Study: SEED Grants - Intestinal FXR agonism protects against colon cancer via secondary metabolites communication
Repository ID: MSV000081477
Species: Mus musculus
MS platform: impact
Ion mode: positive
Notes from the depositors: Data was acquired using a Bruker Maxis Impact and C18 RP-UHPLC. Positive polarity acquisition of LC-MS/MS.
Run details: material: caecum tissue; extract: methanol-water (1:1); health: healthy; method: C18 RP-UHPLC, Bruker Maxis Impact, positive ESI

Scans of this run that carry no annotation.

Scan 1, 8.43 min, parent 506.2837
dominant: 197.1174 211.1346 | intermediate: 198.1205 210.1290 212.1361 496.2745 497.2791 | minor: 189.0323 190.0887 195.0994 196.1145 210.1596 211.1858 239.9670 242.1121 332.0808 355.7511 362.7058 468.6958 498.2892

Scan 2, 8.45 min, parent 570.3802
dominant: 197.1186 211.1339 570.3824 | intermediate: 198.1203 212.1380 | minor: 196.1109 210.1273 213.1395 555.3463

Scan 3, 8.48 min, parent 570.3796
dominant: 197.1161 211.1348 | intermediate: 210.1267 212.1389 570.3841 | minor: 175.0816 196.1099 198.1223 213.1420 568.4419

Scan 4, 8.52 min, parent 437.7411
dominant: 211.1340 235.0971 | intermediate: 210.1281 212.1370 236.1007 | minor: 207.1017 209.1187 234.0903 237.1146 345.1732 380.1496

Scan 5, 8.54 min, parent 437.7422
dominant: 211.1351 235.0976 | intermediate: 210.1270 212.1378 | minor: 195.1062 207.1028 234.0928 236.1024 237.1122

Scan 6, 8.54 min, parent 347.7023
dominant: 197.1179 211.1343 | intermediate: 196.1116 198.1219 210.1297 212.1354 | minor: 146.0636 166.0740 312.1611 313.1653 340.1896

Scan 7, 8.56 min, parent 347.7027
dominant: 197.1180 211.1351 | intermediate: 196.1125 198.1206 212.1382 | minor: 167.0879 182.0936 199.1302 210.1270 312.1722 314.1894 339.1542

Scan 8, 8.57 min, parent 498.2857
dominant: 211.1348 335.2096 | intermediate: 192.1005 210.1298 212.1377 438.2675 | minor: 158.9652 161.0848 189.1614 194.0971 197.1192 225.1467 235.1266 273.1780 296.1540 323.8158 324.2335 328.1883 336.2124 348.7181 357.1931 368.7953 376.7254 421.8848 437.2593 439.2640 444.3193 498.2841

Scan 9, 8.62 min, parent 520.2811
dominant: 211.1340 | intermediate: 210.1275 212.1383

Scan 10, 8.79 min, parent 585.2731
dominant: 299.1390 | intermediate: 300.1389 | minor: 140.0676 145.1031 146.0571 185.1355 211.1403 212.1401 240.8306 241.8909 241.9698 247.9020 293.1317 328.0344 348.3907 357.7159 385.1837 393.2396 411.4656 558.0186 559.0477 563.3981 582.2706

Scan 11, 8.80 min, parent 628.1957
dominant: 223.0643 225.0429 299.0634 355.0703 | intermediate: 226.0401 266.9998 281.0492 282.0493 285.0111 300.0617 303.0193 356.0701 357.0691 359.0305 360.0291 361.0280 371.1012 372.1042 373.0907 | minor: 197.1200 211.1382 224.0645 286.0114 297.0806 301.0583 305.0093 429.0781 430.0940

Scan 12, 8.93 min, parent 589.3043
dominant: 301.1556 587.5503 | intermediate: 302.1594 | minor: 140.0719 165.0687 196.0013 196.9706 210.9127 211.9219 223.0813 233.0813 257.1611 286.8604 288.9035 303.1320 314.2527 332.1496 365.6741 396.2527 434.7247 436.9973 446.7641 516.6953 542.6464 570.9918 587.6253
